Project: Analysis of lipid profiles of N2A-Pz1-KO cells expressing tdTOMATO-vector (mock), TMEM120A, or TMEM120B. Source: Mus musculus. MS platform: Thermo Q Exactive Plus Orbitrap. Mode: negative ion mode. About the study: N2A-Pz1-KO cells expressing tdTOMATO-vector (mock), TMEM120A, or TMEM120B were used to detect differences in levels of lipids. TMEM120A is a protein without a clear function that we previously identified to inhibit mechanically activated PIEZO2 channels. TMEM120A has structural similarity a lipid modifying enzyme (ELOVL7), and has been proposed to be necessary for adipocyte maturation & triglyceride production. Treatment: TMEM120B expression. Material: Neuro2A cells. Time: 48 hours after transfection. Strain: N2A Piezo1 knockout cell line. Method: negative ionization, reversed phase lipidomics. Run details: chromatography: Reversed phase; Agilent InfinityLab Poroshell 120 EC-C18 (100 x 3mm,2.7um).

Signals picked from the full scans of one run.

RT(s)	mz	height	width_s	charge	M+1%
890	492.4421	7.7e4	9	-	-
890	520.5178	6.6e4	12	-	-
890	753.5666	6.5e4	7	-	-
890	958.6178	1.7e5	11	1	55
890	686.9741	7.9e4	10	-	-
890	589.4968	6.2e4	8	-	-
890	999.7942	6.1e4	5	-	-
890	779.6023	5.3e4	4	-	-
891	684.5437	2.7e5	12	-	-
891	743.5838	2.3e5	11	-	-
891	1074.6067	2.0e5	11	-	-
891	952.7061	1.8e5	11	-	-
891	659.5182	1.1e5	10	-	-
891	726.5784	1.1e5	9	-	-
891	425.4273	8.3e4	8	-	-
891	724.9892	5.7e4	12	-	-
891	636.5936	3.4e5	11	1	45
891	430.8707	1.9e5	473	-	-
891	957.6494	1.6e5	10	-	-
891	1031.5911	1.5e5	10	1	72
891	639.6297	1.3e5	13	1	49
891	874.6938	1.0e5	11	-	-
891	505.4986	5.9e4	12	-	-
891	848.6778	5.5e4	4	-	-
891	1017.6577	5.2e4	5	-	-
892	697.6114	2.2e5	11	-	-
892	997.7873	2.0e5	10	1	76
892	312.2908	2.0e5	10	1	30
892	670.5907	1.5e5	11	1	56
892	1158.6031	1.1e5	10	-	-
892	431.3368	5.6e4	10	-	-
892	1133.6458	5.0e4	5	-	-
893	657.5231	3.2e5	11	-	-
893	954.7214	2.2e5	17	-	-
893	1075.6100	1.4e5	9	-	-
893	760.3479	1.2e5	10	-	-
893	1118.6553	9.4e4	8	-	-
893	944.6980	8.2e4	12	-	-
893	868.6451	6.0e4	7	-	-
893	727.5688	5.6e4	8	-	-
893	521.5300	3.8e5	13	1	39
893	1155.6282	3.5e5	11	-	-
893	475.4520	1.8e5	11	1	40
894	760.6263	2.8e5	11	-	-
894	1073.6385	1.7e5	10	-	-
894	876.6518	1.1e5	12	1	55
894	698.6150	9.8e4	11	-	-
894	1041.6201	7.8e4	9	-	-
894	1159.6065	7.2e4	8	-	-
894	597.5292	5.8e4	13	-	-
894	473.2825	5.5e4	6	-	-
894	820.6081	5.2e4	8	-	-
894	849.6014	4.8e4	5	-	-
894	533.5298	3.3e5	13	1	43
894	759.7623	1.5e5	10	1	62
894	769.6013	1.3e5	9	-	-
894	713.5736	1.1e5	9	-	-
894	686.4711	1.0e5	12	-	-
894	995.6147	9.0e4	11	-	-
894	700.3256	8.0e4	13	-	-
894	689.5739	7.9e4	7	-	-
894	864.6655	5.1e4	5	-	-
894	201.1132	5.0e4	6	-	-
894	1047.5850	4.8e4	6	-	-
895	712.4874	3.8e5	18	-	-
895	437.4363	1.7e5	12	-	-
895	812.6559	1.3e5	13	1	61
895	615.5131	9.3e4	13	-	-
895	942.7212	9.1e4	12	1	70
895	865.6687	8.3e4	13	-	-
895	814.6349	8.1e4	11	-	-
895	298.1563	7.0e4	336	-	-
895	297.2798	6.6e4	189	-	-
895	1023.8013	6.6e4	10	-	-
895	669.5673	6.2e4	11	-	-
895	706.4877	6.0e4	6	-	-
895	477.0275	5.5e4	10	-	-
895	682.6384	5.4e4	3	-	-
895	890.6880	5.3e4	14	-	-
895	761.3512	5.0e4	4	-	-
895	916.7040	2.4e5	16	1	64
895	1156.6317	2.2e5	10	1	34
895	761.6291	1.7e5	11	-	-
895	1117.6515	1.5e5	10	-	-
895	720.6519	1.5e5	13	1	60
895	1060.6159	1.3e5	9	-	-
895	710.5587	1.2e5	9	-	-
895	751.5930	7.8e4	10	-	-
895	891.6851	6.8e4	14	-	-
895	924.7086	6.1e4	10	-	-
896	552.4992	2.2e5	12	1	42
896	600.5684	1.9e5	11	-	-
896	683.5409	1.6e5	10	-	-
896	915.7280	1.1e5	15	-	-
896	687.6327	9.1e4	11	-	-
896	820.8338	7.2e4	10	-	-
896	624.9194	5.3e4	5	-	-
896	714.5769	4.9e4	7	-	-
896	1122.3238	4.6e4	4	-	-
896	610.5979	2.1e5	9	1	31
